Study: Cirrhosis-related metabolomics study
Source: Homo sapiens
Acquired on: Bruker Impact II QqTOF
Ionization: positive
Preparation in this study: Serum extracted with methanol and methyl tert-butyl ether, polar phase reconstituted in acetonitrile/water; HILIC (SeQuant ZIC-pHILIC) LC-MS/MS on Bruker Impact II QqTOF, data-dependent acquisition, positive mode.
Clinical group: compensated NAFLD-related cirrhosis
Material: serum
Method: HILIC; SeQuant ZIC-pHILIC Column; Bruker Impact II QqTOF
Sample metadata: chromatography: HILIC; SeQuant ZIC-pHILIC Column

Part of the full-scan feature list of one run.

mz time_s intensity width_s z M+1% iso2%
727.507 225 1.1e3 62 - - -
716.101 225 1.1e3 44 - - -
807.558 225 9.6e2 47 - - -
809.164 225 9.0e2 44 - - -
731.346 225 7.9e2 20 - - -
712.496 225 7.2e2 32 - - -
701.889 225 6.4e2 23 - - -
462.305 225 6.0e2 12 - - -
86.096 228 1.5e3 156 - - -
774.533 228 1.5e3 35 2 70 -
280.174 228 1.0e3 23 - - -
672.469 228 9.3e2 41 - - -
139.087 228 9.0e2 18 - - -
708.994 228 8.7e2 26 - - -
799.556 228 8.6e2 32 - - -
704.892 228 6.2e2 32 - - -
783.148 231 1.5e3 115 - - -
666.254 231 1.4e3 38 - - -
443.145 231 1.3e3 41 - - -
728.110 231 9.6e2 59 - - -
111.055 231 9.5e2 56 - - -
721.905 231 9.3e2 65 - - -
883.611 231 8.6e2 53 - - -
710.695 231 8.4e2 44 - - -
789.744 231 6.9e2 26 - - -
631.238 231 6.8e2 26 - - -
129.067 233 1.5e3 12 - - -
829.774 233 1.2e3 50 - - -
762.933 233 1.2e3 118 - - -
827.574 233 1.2e3 76 - - -
415.211 233 1.2e3 53 - - -
821.175 233 1.0e3 41 - - -
839.184 233 1.0e3 41 - - -
730.911 233 1.0e3 109 - - -
707.160 233 9.7e2 82 - - -
785.745 233 9.0e2 44 - - -
804.355 233 8.8e2 18 - - -
731.009 233 7.9e2 67 - - -
495.213 236 2.2e3 29 1 44 -
177.092 236 1.7e3 67 - - -
783.349 236 1.4e3 127 - - -
783.155 236 1.1e3 27 - - -
780.148 236 1.1e3 109 - - -
750.923 236 1.1e3 50 - - -
719.004 236 1.1e3 29 - - -
776.936 236 1.0e3 33 - - -
801.361 236 9.5e2 29 - - -
663.455 236 9.4e2 24 - - -
459.259 236 9.1e2 71 - - -
670.469 236 9.1e2 56 - - -
701.990 236 8.0e2 67 - - -
695.144 236 7.8e2 27 - - -
687.650 236 7.7e2 32 - - -
820.776 236 7.5e2 21 - - -
760.133 239 1.4e3 118 - - -
786.155 239 1.2e3 32 - - -
757.320 239 1.2e3 21 - - -
804.153 239 1.1e3 29 - - -
868.600 239 1.1e3 58 - - -
713.103 239 1.1e3 41 - - -
798.355 239 1.1e3 62 - - -
724.005 239 1.1e3 82 2 88 -
736.018 239 8.7e2 15 - - -
432.240 239 8.6e2 38 - - -
784.550 239 8.2e2 35 - - -
850.786 239 8.2e2 30 - - -
771.533 242 1.9e3 42 1 55 -
803.761 242 1.5e3 68 - - -
786.147 242 1.5e3 76 - - -
783.745 242 1.5e3 59 - - -
742.516 242 1.5e3 44 - - -
753.731 242 1.3e3 18 - - -
795.354 242 1.2e3 76 - - -
830.379 242 1.1e3 88 - - -
818.760 242 1.1e3 15 - - -
856.199 242 1.1e3 62 - - -
714.498 242 1.0e3 79 - - -
400.196 242 9.8e2 18 - - -
728.313 242 9.5e2 29 - - -
751.723 242 9.4e2 44 - - -
692.325 242 9.2e2 41 - - -
814.567 242 8.8e2 18 - - -
908.633 242 8.8e2 41 - - -
214.053 242 8.6e2 12 - - -
727.005 242 7.5e2 29 - - -
818.372 245 1.7e3 50 - - -
745.322 245 1.7e3 127 - - -
789.152 245 1.6e3 76 - - -
777.345 245 1.4e3 103 - - -
795.154 245 1.4e3 68 - - -
788.953 245 1.3e3 76 - - -
733.316 245 1.2e3 50 1 56 -
214.115 245 1.2e3 64 - - -
844.790 245 1.2e3 56 - - -
820.973 245 1.2e3 53 - - -
826.778 245 1.2e3 53 - - -
853.393 245 1.2e3 44 - - -
838.785 245 1.2e3 50 - - -
830.574 245 1.1e3 42 - - -
827.771 245 1.1e3 32 - - -
797.360 245 1.1e3 30 - - -
785.550 245 1.0e3 65 - - -
706.829 245 9.5e2 50 - - -
841.389 245 9.1e2 27 - - -
810.565 245 9.0e2 65 - - -
865.200 245 8.7e2 33 - - -
689.651 245 8.5e2 47 3 116 -
769.337 245 8.5e2 47 - - -
760.026 245 8.3e2 18 - - -
874.010 245 7.7e2 59 - - -
734.111 245 7.6e2 27 - - -
228.068 248 1.9e3 18 - - -
797.758 248 1.5e3 94 - - -
757.528 248 1.3e3 94 - - -
753.926 248 1.3e3 36 - - -
830.181 248 1.3e3 62 - - -
751.324 248 1.2e3 100 - - -
824.173 248 1.2e3 56 - - -
771.339 248 1.2e3 82 - - -
744.924 248 1.2e3 44 - - -
859.595 248 1.1e3 39 - - -
771.142 248 1.1e3 27 - - -
766.333 248 1.1e3 33 - - -
880.599 248 9.1e2 68 - - -
815.966 248 9.1e2 50 - - -
736.913 248 8.9e2 100 - - -
739.912 248 8.5e2 21 - - -
807.357 248 8.5e2 21 - - -
745.687 248 8.1e2 41 - - -
876.412 248 7.8e2 21 - - -
710.496 248 7.7e2 24 - - -
708.142 251 2.3e3 27 - - -
231.044 251 1.7e3 33 - - -
739.516 251 1.7e3 56 - - -
812.565 251 1.6e3 59 - - -
821.170 251 1.5e3 24 - - -
821.373 251 1.4e3 47 - - -
754.324 251 1.4e3 74 - - -
376.095 251 1.2e3 15 - - -
832.574 251 1.2e3 47 1 81 -
124.076 251 1.2e3 18 - - -
815.765 251 1.1e3 103 - - -
829.573 251 1.1e3 79 - - -
760.701 251 1.1e3 32 - - -
806.364 251 1.1e3 112 - - -
777.941 251 1.1e3 79 - - -
779.948 251 9.4e2 82 - - -
775.534 251 8.9e2 24 - - -
844.394 251 8.6e2 47 - - -
694.655 251 8.4e2 88 - - -
868.005 251 7.9e2 30 - - -
658.457 251 7.3e2 27 - - -
836.378 251 7.0e2 39 - - -
478.107 254 1.8e3 21 - - -
835.782 254 1.6e3 39 - - -
844.584 254 1.5e3 47 - - -
824.372 254 1.4e3 59 - - -
446.258 254 1.4e3 18 - - -
794.756 254 1.3e3 71 - - -
815.169 254 1.3e3 76 - - -
763.133 254 1.3e3 53 - - -
853.195 254 1.3e3 33 - - -
766.132 254 1.2e3 100 - - -
850.393 254 1.2e3 56 - - -
868.607 254 1.2e3 18 - - -
812.765 254 1.1e3 50 - - -
816.170 254 1.1e3 39 - - -
72.081 254 1.1e3 62 - - -
862.198 254 1.1e3 27 - - -
709.154 254 1.1e3 30 - - -
759.928 254 1.0e3 27 - - -
691.120 254 1.0e3 15 - - -
841.983 254 1.0e3 38 - - -
704.320 254 9.9e2 24 - - -
833.177 254 9.8e2 62 - - -
824.772 254 9.6e2 24 - - -
826.574 254 9.6e2 33 - - -
778.139 254 9.6e2 39 - - -
804.556 254 9.5e2 100 - - -
853.787 254 9.5e2 27 - - -
847.789 254 9.5e2 59 - - -
736.181 254 9.4e2 29 - - -
856.393 254 9.0e2 47 - - -
847.195 254 9.0e2 27 - - -
838.392 254 8.9e2 56 - - -
879.811 254 8.7e2 30 - - -
894.626 254 8.5e2 62 - - -
712.165 254 8.4e2 62 - - -
865.001 254 8.4e2 21 - - -
723.504 254 8.2e2 41 - - -
864.804 254 8.0e2 21 - - -
745.856 254 7.8e2 56 - - -
844.380 254 7.5e2 27 - - -
765.039 254 7.0e2 27 - - -
680.313 254 6.8e2 56 - - -
168.102 257 1.8e3 18 - - -
789.550 257 1.6e3 76 - - -
827.177 257 1.6e3 42 - - -
829.979 257 1.6e3 53 - - -
803.959 257 1.5e3 47 - - -
